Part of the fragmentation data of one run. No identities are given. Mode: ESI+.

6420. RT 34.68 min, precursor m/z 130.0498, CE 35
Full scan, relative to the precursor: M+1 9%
high, > 50 %	83.9822
low, ≤ 15 %	102.0037

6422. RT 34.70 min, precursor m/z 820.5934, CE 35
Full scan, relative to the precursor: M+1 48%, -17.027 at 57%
high, > 50 %	641.4045
mid, 15–50 %	337.2597, 623.5096
low, ≤ 15 %	361.3080, 499.1816, 549.4913, 785.4127, 801.4023, 802.5137, 803.3135

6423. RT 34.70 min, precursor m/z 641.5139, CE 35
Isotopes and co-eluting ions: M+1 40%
high, > 50 %	623.4484
mid, 15–50 %	549.4105
low, ≤ 15 %	269.2789, 287.2887, 337.3023, 361.2905, 365.4393, 433.4023, 437.3840, 445.3534, 475.2048, 489.4938, 491.3747, 503.4703, 529.4927, 531.4971, 543.5199, 557.4431, 567.4294, 605.5036, 609.1050, 613.4713

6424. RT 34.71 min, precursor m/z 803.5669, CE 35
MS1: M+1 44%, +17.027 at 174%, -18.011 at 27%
high, > 50 %	641.5757, 785.3073
mid, 15–50 %	749.3703, 767.0211, 767.6390
low, ≤ 15 %	480.2829, 516.4058, 539.6876, 557.3266, 567.5346, 577.5533, 596.3445, 640.8732, 662.4824, 711.4625, 733.5164, 742.1357, 759.4502, 760.4080, 768.7104, 769.3106, 786.2619

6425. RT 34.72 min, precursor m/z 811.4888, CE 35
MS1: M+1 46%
high, > 50 %	669.3538, 779.3155
mid, 15–50 %	637.4196
low, ≤ 15 %	383.3000, 670.4627

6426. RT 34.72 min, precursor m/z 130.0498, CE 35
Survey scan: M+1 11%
high, > 50 %	83.9693
low, ≤ 15 %	101.9532, 112.0428, 113.1181

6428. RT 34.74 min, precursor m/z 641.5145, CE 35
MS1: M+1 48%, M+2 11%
high, > 50 %	623.4247
mid, 15–50 %	337.3708, 549.3943, 624.5566
low, ≤ 15 %	269.1965, 285.3029, 287.3199, 339.4139, 359.3472, 361.2419, 477.2630, 497.3525, 529.3511, 531.4630, 543.3496, 550.4727, 557.5142, 567.5428, 568.4609, 605.3870, 621.3834, 622.2641

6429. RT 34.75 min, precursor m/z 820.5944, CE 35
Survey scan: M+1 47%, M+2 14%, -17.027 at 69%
high, > 50 %	337.3272, 641.0752, 641.6831, 802.2279
mid, 15–50 %	552.0383, 598.9547, 623.5246, 643.2779, 756.9186, 785.5007, 803.4412
low, ≤ 15 %	373.1777, 471.0365, 497.2683, 536.4299, 566.2678, 595.5126, 658.3972, 774.4244, 784.4923, 786.6799, 788.2216

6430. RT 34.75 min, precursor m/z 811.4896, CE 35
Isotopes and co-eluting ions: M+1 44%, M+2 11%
high, > 50 %	669.3600, 779.1606
mid, 15–50 %	637.2937
low, ≤ 15 %	351.2632, 383.3190, 670.4069

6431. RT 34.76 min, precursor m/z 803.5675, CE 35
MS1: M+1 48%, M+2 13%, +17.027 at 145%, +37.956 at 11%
high, > 50 %	641.5211, 785.2474
mid, 15–50 %	749.0382, 767.3444
low, ≤ 15 %	337.2267, 407.1576, 431.4722, 596.7355, 681.1014, 684.5745, 705.4027, 713.3624, 724.6838, 725.3948, 731.5410, 757.7208, 759.3204, 760.1620, 762.9955, 771.0778, 787.0994, 793.7505

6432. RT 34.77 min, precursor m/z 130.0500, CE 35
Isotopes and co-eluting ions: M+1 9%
high, > 50 %	83.9943
low, ≤ 15 %	102.0048, 112.0366, 113.0241

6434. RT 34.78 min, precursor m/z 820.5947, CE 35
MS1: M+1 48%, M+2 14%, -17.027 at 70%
high, > 50 %	337.2711, 641.3997
low, ≤ 15 %	361.3705, 499.2879, 549.5417, 623.5283, 767.4212, 785.3817, 801.0563, 802.4119, 803.4902

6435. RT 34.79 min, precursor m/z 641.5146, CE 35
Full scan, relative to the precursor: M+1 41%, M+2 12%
high, > 50 %	623.4413
mid, 15–50 %	549.4471
low, ≤ 15 %	269.2973, 287.2070, 337.2883, 339.3859, 359.2418, 361.4126, 365.3391, 399.4072, 423.3091, 447.4456, 489.4026, 503.3842, 529.4694, 531.5770, 543.4448, 557.5432, 567.4967, 605.6063, 609.1762, 613.3937

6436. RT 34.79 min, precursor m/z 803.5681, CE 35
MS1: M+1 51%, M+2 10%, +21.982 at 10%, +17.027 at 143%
high, > 50 %	641.4182, 785.4370
mid, 15–50 %	760.0563
low, ≤ 15 %	337.3470, 431.0530, 449.3932, 504.7921, 524.8976, 627.2029, 630.2347, 661.6982, 662.6739, 666.6498, 681.7752, 695.5400, 711.8256, 725.8239, 749.4457, 759.2294, 767.1849, 767.8453, 784.6663

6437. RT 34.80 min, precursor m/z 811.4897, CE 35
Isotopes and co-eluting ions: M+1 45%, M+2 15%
high, > 50 %	669.3481, 779.2748
mid, 15–50 %	637.3312
low, ≤ 15 %	277.1874, 383.2716, 670.3734

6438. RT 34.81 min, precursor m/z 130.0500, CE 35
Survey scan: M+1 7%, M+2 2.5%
high, > 50 %	83.9735
low, ≤ 15 %	74.0887, 102.0676, 113.0757

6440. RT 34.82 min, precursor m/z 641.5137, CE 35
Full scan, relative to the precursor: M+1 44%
high, > 50 %	623.4607
mid, 15–50 %	337.2721, 549.4369, 550.5394, 624.5001
low, ≤ 15 %	285.2388, 287.2499, 339.3936, 361.3255, 419.3985, 463.4725, 497.4389, 503.3770, 529.5402, 531.4558, 532.4815, 543.5759, 557.5738, 567.3975, 605.4203, 621.4218, 622.4283

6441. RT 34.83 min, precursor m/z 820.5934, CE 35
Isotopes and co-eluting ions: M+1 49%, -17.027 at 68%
high, > 50 %	337.4139, 641.4222
mid, 15–50 %	623.5744, 640.5375, 802.2910
low, ≤ 15 %	255.1913, 411.3080, 452.3666, 472.2109, 539.6942, 568.0656, 642.0421, 658.4752, 663.3835, 678.9908, 720.1623, 743.0296, 758.3360, 763.5231, 769.4711, 785.4438, 803.0251

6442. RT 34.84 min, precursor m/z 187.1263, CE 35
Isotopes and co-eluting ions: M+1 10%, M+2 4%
high, > 50 %	87.9994
mid, 15–50 %	89.0277, 146.0041, 170.1335
low, ≤ 15 %	98.9834, 106.0165, 128.1379, 140.1067, 141.1501, 142.0464, 143.0540, 147.0262, 160.1106, 173.1537

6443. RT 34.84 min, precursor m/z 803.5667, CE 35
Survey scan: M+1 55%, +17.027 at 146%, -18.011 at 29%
high, > 50 %	641.6282, 785.3220
mid, 15–50 %	337.2768, 640.9325
low, ≤ 15 %	317.2169, 449.1390, 487.5249, 505.1246, 515.4509, 610.2978, 621.2350, 623.3064, 639.4776, 642.5466, 649.0060, 662.4824, 741.8001, 749.4836, 757.2444, 766.9506, 767.5748, 786.0544

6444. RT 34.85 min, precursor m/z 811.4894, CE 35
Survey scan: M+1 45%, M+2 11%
high, > 50 %	669.4187, 779.2159
mid, 15–50 %	637.3570
low, ≤ 15 %	383.2917, 670.4666

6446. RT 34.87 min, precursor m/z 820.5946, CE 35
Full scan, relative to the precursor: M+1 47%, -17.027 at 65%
high, > 50 %	641.4330
mid, 15–50 %	337.2867, 623.4230
low, ≤ 15 %	287.2612, 361.3612, 499.1708, 549.5807, 785.3560, 801.2625, 802.4718, 803.3508

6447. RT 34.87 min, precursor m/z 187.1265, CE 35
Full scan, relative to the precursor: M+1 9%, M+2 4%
high, > 50 %	88.0010, 88.9342
mid, 15–50 %	146.0920, 170.1642
low, ≤ 15 %	104.9878, 105.9883, 142.1063, 143.1735, 144.1415, 147.0051, 173.1713

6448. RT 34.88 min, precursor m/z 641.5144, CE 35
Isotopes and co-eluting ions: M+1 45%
high, > 50 %	623.4067
mid, 15–50 %	549.4946
low, ≤ 15 %	287.2282, 337.2623, 339.2757, 361.2916, 397.3380, 445.4750, 465.3641, 475.3533, 477.4811, 503.4143, 515.4594, 529.5096, 531.4341, 543.4711, 557.5139, 567.6019, 571.3182, 585.7368, 605.6049, 613.4069

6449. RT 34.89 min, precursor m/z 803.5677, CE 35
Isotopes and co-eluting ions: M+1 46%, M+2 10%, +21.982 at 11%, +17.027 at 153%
high, > 50 %	785.2816
mid, 15–50 %	523.2206, 641.0504, 641.6505, 725.4306, 759.4019, 767.4331
low, ≤ 15 %	309.2204, 435.5181, 603.1469, 623.6815, 639.7259, 662.3286, 665.6691, 716.6136, 731.4174, 749.3526, 749.9713, 771.2031, 784.5799, 786.4290, 793.9122

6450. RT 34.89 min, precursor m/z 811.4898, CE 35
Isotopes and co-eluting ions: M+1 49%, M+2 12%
high, > 50 %	669.3657, 779.4011
mid, 15–50 %	637.3392
low, ≤ 15 %	383.1257, 670.4682, 778.7758

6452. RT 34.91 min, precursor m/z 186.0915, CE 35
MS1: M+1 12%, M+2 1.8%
high, > 50 %	87.9722
low, ≤ 15 %	92.0532, 93.1131, 105.1260, 107.9834, 109.0409, 125.0574, 126.1099, 127.1168, 140.1362, 141.0574, 142.1065, 143.8631, 145.9847, 167.0596, 168.1394, 169.1790

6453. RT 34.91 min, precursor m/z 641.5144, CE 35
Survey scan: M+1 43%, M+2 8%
high, > 50 %	623.4556
mid, 15–50 %	337.2989, 549.4138
low, ≤ 15 %	269.3120, 285.3333, 287.3250, 339.3788, 359.2868, 461.3280, 465.5054, 487.3434, 491.2306, 503.2653, 511.3677, 529.2918, 531.4778, 543.4376, 557.4558, 567.6206, 585.5534, 605.6365, 609.2199

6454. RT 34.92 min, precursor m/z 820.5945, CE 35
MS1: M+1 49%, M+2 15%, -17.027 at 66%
high, > 50 %	337.2811, 641.4081
mid, 15–50 %	623.5904, 802.1065
low, ≤ 15 %	321.3162, 361.2999, 420.1595, 447.5437, 487.5055, 511.4311, 531.5828, 667.1481, 679.5012, 752.9426, 779.1078, 782.3546, 783.1928, 784.0441, 785.2648, 787.8030, 800.0797, 802.8319

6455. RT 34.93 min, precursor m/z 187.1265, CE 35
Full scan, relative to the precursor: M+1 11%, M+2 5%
high, > 50 %	87.9748, 89.0667, 170.0270
mid, 15–50 %	142.0672, 145.9700
low, ≤ 15 %	105.0203, 110.0564, 111.0352, 115.9627, 126.1035, 128.1153, 132.0088, 140.1173, 141.1530, 144.0474, 146.9869, 160.0892, 171.1070, 173.2010, 179.1126

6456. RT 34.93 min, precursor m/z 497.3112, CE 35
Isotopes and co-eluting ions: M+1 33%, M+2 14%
high, > 50 %	443.2823, 461.2652, 479.3172
mid, 15–50 %	335.3178, 377.2942
low, ≤ 15 %	243.1932, 303.3241, 317.2224, 327.2432, 333.3064, 341.2368, 345.2661, 351.3619, 369.2350, 387.2816, 389.3036, 405.2586, 413.4716, 415.4787, 419.2243, 425.4498, 431.3901

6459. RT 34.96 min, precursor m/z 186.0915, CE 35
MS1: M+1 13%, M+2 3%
high, > 50 %	92.0095, 108.0460, 109.0270, 168.0725, 169.1372
mid, 15–50 %	93.0016, 140.0886
low, ≤ 15 %	126.0276, 130.0876, 141.0992, 158.0650

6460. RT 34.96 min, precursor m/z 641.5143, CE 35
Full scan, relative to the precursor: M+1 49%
high, > 50 %	623.4302
mid, 15–50 %	337.3358, 549.4363
low, ≤ 15 %	267.1455, 269.3333, 287.2208, 339.2872, 359.2375, 361.4015, 449.3116, 475.1931, 477.4825, 489.3775, 503.4847, 529.4131, 531.4249, 543.4164, 557.5219, 567.4374, 585.5307, 605.6017, 613.3858

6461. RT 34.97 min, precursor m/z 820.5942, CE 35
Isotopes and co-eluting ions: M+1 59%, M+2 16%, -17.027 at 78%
high, > 50 %	641.5189
mid, 15–50 %	337.3387, 623.4951, 738.5615, 802.1774
low, ≤ 15 %	335.3864, 359.2479, 361.4277, 383.4427, 502.5706, 531.3519, 539.3826, 557.3159, 630.9050, 696.3487, 766.7518, 774.4822, 776.4680, 784.8125, 788.2664, 802.9988, 805.9131

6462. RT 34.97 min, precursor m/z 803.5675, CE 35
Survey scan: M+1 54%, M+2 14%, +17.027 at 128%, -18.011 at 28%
high, > 50 %	641.4691, 785.2279
mid, 15–50 %	337.4097, 731.5571, 749.4754, 757.2957, 759.4966, 767.2772, 785.9438
low, ≤ 15 %	361.1984, 431.1076, 449.1656, 504.6914, 547.1652, 563.4052, 628.8384, 639.5199, 661.5635, 666.9848, 677.2585, 725.3950, 760.5949

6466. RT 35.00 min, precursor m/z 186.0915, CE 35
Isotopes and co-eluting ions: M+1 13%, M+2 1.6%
high, > 50 %	108.0188, 109.0123, 169.1239
mid, 15–50 %	91.9960, 93.0376, 140.0395, 168.1104
low, ≤ 15 %	125.9926, 141.0878, 143.9517, 167.1095

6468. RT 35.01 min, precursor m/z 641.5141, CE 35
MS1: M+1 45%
high, > 50 %	623.4424
mid, 15–50 %	549.5068
low, ≤ 15 %	269.3389, 287.3066, 337.4152, 351.3007, 355.2026, 359.3749, 361.3723, 437.4657, 447.1580, 449.4765, 465.3588, 489.3843, 503.4429, 529.3359, 531.4324, 543.3696, 557.4805, 567.4890, 585.5394, 605.4608

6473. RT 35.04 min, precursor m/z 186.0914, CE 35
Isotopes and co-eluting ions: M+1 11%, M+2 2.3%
high, > 50 %	92.0589, 108.0377, 109.0065, 140.1057, 168.0931, 169.0519
mid, 15–50 %	93.0887, 126.1142, 158.1525
low, ≤ 15 %	127.0145, 141.1611, 142.1085, 144.1590, 167.1111, 176.8810

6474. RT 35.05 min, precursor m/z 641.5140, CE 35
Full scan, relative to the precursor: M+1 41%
high, > 50 %	623.4782
mid, 15–50 %	549.4457
low, ≤ 15 %	269.2519, 285.3384, 287.2633, 337.3161, 339.3851, 359.3683, 361.3247, 419.4794, 437.4787, 465.4442, 489.3145, 503.4031, 529.4661, 531.5899, 543.4828, 557.4410, 567.1216, 567.7245, 605.4854, 609.2816

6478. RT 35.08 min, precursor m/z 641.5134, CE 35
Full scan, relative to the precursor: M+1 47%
high, > 50 %	623.4245
mid, 15–50 %	549.4406
low, ≤ 15 %	259.2324, 285.2854, 287.3356, 337.3012, 359.2529, 361.3109, 423.3149, 475.3794, 489.4404, 497.3821, 503.4633, 515.3779, 529.5396, 531.4195, 543.4598, 557.4677, 567.4763, 585.4423, 605.4876, 609.1183

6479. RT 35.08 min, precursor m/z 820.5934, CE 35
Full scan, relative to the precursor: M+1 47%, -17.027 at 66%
high, > 50 %	641.4342
mid, 15–50 %	337.3303, 785.2050, 802.2082
low, ≤ 15 %	269.3063, 298.3206, 419.1286, 426.8630, 529.2133, 543.5995, 549.5189, 579.3813, 623.5381, 642.4155, 657.2660, 658.4724, 697.6621, 722.4980, 749.7864, 758.1563, 774.1998, 803.5585

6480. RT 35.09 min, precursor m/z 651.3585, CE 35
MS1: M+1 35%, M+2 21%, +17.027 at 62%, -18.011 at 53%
high, > 50 %	633.1867
mid, 15–50 %	489.4652, 605.3871, 619.3066, 631.6207
low, ≤ 15 %	225.1661, 337.2064, 345.2021, 379.2142, 425.2525, 426.3683, 471.1530, 514.3373, 517.3204, 543.4107, 554.1691, 591.4631, 601.6404, 603.2000, 611.0104, 615.4916, 641.8930

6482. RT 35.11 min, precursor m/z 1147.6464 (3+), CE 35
high, > 50 %	1489.4233, 1490.2753, 1491.3241
mid, 15–50 %	1026.0887, 1082.3920, 1083.3844, 1117.9023, 1223.9731, 1225.5350, 1445.9751
low, ≤ 15 %	976.2224, 991.3711, 1119.3656, 1168.4232, 1274.2058, 1281.5762, 1388.0773, 1388.9633, 1446.7797, 1447.6434, 1480.9882, 1482.5302

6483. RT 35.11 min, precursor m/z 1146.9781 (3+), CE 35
high, > 50 %	1489.4706
mid, 15–50 %	1082.4950, 1480.0807, 1480.8223, 1488.6395
low, ≤ 15 %	461.0293, 976.4634, 991.1335, 1025.6797, 1117.9882, 1134.4187, 1135.0752, 1167.6677, 1224.0339, 1224.8483, 1274.6890, 1280.5244, 1388.3524, 1445.6487, 1446.3578, 1490.6097, 1546.0996

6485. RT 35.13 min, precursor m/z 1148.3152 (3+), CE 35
high, > 50 %	1490.5669
mid, 15–50 %	1491.5829
low, ≤ 15 %	977.1697, 1026.4324, 1027.3066, 1083.1737, 1084.1254, 1119.2261, 1135.8230, 1168.9089, 1224.7576, 1225.4032, 1281.2686, 1282.1978, 1389.3237, 1390.4231, 1446.7067, 1447.6238, 1481.0582, 1481.7930, 1482.5045, 1489.3843

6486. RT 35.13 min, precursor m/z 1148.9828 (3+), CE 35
high, > 50 %	1491.9825
mid, 15–50 %	1482.9081, 1490.5707, 1491.2308
low, ≤ 15 %	977.8236, 1026.7720, 1027.7949, 1083.3540, 1119.3256, 1120.2841, 1136.1658, 1168.5887, 1225.4575, 1226.3383, 1281.1235, 1282.2295, 1389.4032, 1390.3530, 1447.2505, 1448.2251, 1481.4524, 1482.1334

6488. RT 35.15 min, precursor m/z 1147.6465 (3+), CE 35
high, > 50 %	1489.6685, 1490.7031
mid, 15–50 %	1025.9257, 1082.7253, 1118.5989, 1223.9791, 1224.9270, 1389.0978, 1445.9937, 1446.9745, 1481.7914, 1488.7262, 1491.6860
low, ≤ 15 %	991.2698, 1026.7346, 1167.5554, 1168.4955, 1225.8584, 1274.2048, 1281.3452, 1388.1481, 1480.8744

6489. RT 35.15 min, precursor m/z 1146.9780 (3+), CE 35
high, > 50 %	1489.5311
mid, 15–50 %	1223.9863, 1480.6748, 1488.7235
low, ≤ 15 %	443.0570, 896.9585, 976.3029, 991.3956, 1025.6735, 1082.3672, 1104.1270, 1118.0032, 1134.7742, 1167.4133, 1224.7291, 1280.9207, 1387.8943, 1388.7874, 1436.6575, 1446.0852, 1479.7461, 1490.7513

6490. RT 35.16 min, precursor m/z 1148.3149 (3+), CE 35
high, > 50 %	1490.6177
mid, 15–50 %	1447.1743, 1482.0984, 1489.6643, 1491.4790
low, ≤ 15 %	977.3356, 1026.6849, 1083.1458, 1083.8422, 1118.5701, 1119.4548, 1135.4902, 1169.1219, 1224.6865, 1225.2910, 1276.3059, 1281.5597, 1389.0795, 1389.9889, 1446.1656, 1480.8600, 1481.4866

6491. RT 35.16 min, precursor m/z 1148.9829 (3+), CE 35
high, > 50 %	1491.5791
mid, 15–50 %	1136.1759, 1226.0439, 1447.4808, 1482.3788, 1490.7391, 1492.5040
low, ≤ 15 %	1027.2488, 1028.3770, 1083.3104, 1084.3491, 1118.8867, 1119.8275, 1168.8113, 1225.1089, 1282.0284, 1389.5864, 1390.7789, 1448.3877, 1481.3877, 1483.3447, 1489.8109

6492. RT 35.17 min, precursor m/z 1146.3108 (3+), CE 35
high, > 50 %	1134.1569, 1479.7356, 1488.6466
mid, 15–50 %	1059.5321, 1104.4587, 1387.3273, 1545.4240
low, ≤ 15 %	443.1280, 878.7711, 963.6215, 1025.4370, 1086.2192, 1090.0015, 1093.5819, 1109.3743, 1117.5483, 1167.1870, 1202.9609, 1386.0106, 1388.3929, 1489.7653, 1793.4358

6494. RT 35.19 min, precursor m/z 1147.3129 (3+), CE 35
high, > 50 %	1489.0514, 1490.0717, 1491.2938
mid, 15–50 %	1083.2830, 1224.3888, 1445.8037, 1446.8708
low, ≤ 15 %	461.0208, 933.2130, 976.9347, 1025.7966, 1026.7393, 1082.3291, 1118.3290, 1167.3750, 1274.3242, 1280.5317, 1281.5149, 1388.1519, 1389.0696, 1481.1981, 1482.3257

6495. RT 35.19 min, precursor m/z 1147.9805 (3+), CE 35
high, > 50 %	1490.1128
mid, 15–50 %	1082.9390, 1446.5857, 1480.6736, 1481.5991, 1490.9795
low, ≤ 15 %	976.3979, 1025.7212, 1026.8984, 1083.7596, 1117.9082, 1118.7380, 1135.0287, 1168.1252, 1224.0879, 1224.9373, 1280.8406, 1281.7800, 1388.5156, 1389.4711, 1447.4808, 1489.1263

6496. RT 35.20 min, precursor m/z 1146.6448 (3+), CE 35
high, > 50 %	1479.8500, 1488.8207
mid, 15–50 %	442.8048, 1082.1625, 1117.7395, 1134.8413, 1224.0017, 1445.6193, 1480.8580, 1489.7633
low, ≤ 15 %	973.6414, 991.1855, 1025.7546, 1167.0920, 1274.1262, 1280.1545, 1335.5031, 1387.1355, 1387.8230, 1483.3068, 1485.7953, 1491.8143

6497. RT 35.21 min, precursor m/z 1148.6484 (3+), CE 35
high, > 50 %	1491.2947
mid, 15–50 %	1225.9797, 1482.2308, 1490.2645
low, ≤ 15 %	977.1321, 1026.8899, 1027.8324, 1082.6565, 1083.6323, 1118.8118, 1119.6982, 1135.8770, 1168.9463, 1225.0103, 1281.7175, 1389.4740, 1390.5365, 1447.0345, 1448.0192, 1481.4536, 1483.0211, 1492.5974

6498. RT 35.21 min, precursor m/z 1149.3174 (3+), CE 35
high, > 50 %	1492.0448
mid, 15–50 %	1084.8079, 1136.6753, 1482.2721, 1483.6279, 1491.0952, 1492.9020
low, ≤ 15 %	978.4415, 1027.7346, 1119.9746, 1169.5024, 1225.4818, 1226.1680, 1226.8839, 1283.0894, 1346.9973, 1390.8669, 1447.6599, 1448.4314, 1449.2858, 1482.9559, 1493.6549

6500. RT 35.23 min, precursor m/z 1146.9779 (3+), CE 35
high, > 50 %	1489.5903, 1490.5887
mid, 15–50 %	1082.3734, 1083.2900, 1224.0060, 1225.0500, 1388.2554, 1446.6876, 1480.6105, 1488.7783
low, ≤ 15 %	443.0681, 977.2126, 991.2700, 1025.7781, 1026.5021, 1117.8269, 1118.6541, 1167.4814, 1274.3258, 1281.0693, 1445.9805, 1481.5100

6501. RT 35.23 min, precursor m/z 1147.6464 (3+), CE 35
high, > 50 %	1489.8674
low, ≤ 15 %	976.3885, 977.1027, 991.3875, 1025.8280, 1026.8197, 1082.3887, 1083.3673, 1117.9443, 1118.8655, 1134.9556, 1167.6074, 1168.3999, 1224.6932, 1281.0381, 1388.9453, 1445.7482, 1446.7163, 1480.1005, 1481.0089, 1481.7592, 1488.7096

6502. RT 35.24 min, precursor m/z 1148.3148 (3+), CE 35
high, > 50 %	1491.0935
mid, 15–50 %	1135.7290, 1225.5756, 1447.1108, 1481.8755, 1490.1903
low, ≤ 15 %	933.9291, 977.2015, 1026.9308, 1083.1652, 1083.7794, 1118.4425, 1119.4205, 1168.6379, 1224.5420, 1281.3075, 1282.0728, 1388.5779, 1389.4379, 1481.1899, 1488.7709, 1489.5291

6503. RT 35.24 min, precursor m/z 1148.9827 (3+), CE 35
high, > 50 %	1490.6415, 1491.9849
mid, 15–50 %	1083.8450, 1136.2971, 1448.2878, 1482.2188, 1482.9506, 1491.3070
low, ≤ 15 %	443.0531, 934.2750, 1026.8555, 1028.3562, 1084.9922, 1119.3586, 1168.9761, 1225.4902, 1226.2572, 1282.2133, 1389.1537, 1389.9362, 1390.6199, 1447.1770

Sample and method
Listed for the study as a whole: Physcomitrium patens, blank sample
Acquired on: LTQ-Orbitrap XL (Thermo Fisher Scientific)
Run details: treatment: 18O treatment; strain: Gransden; organism: Physcomitrium patens
Title: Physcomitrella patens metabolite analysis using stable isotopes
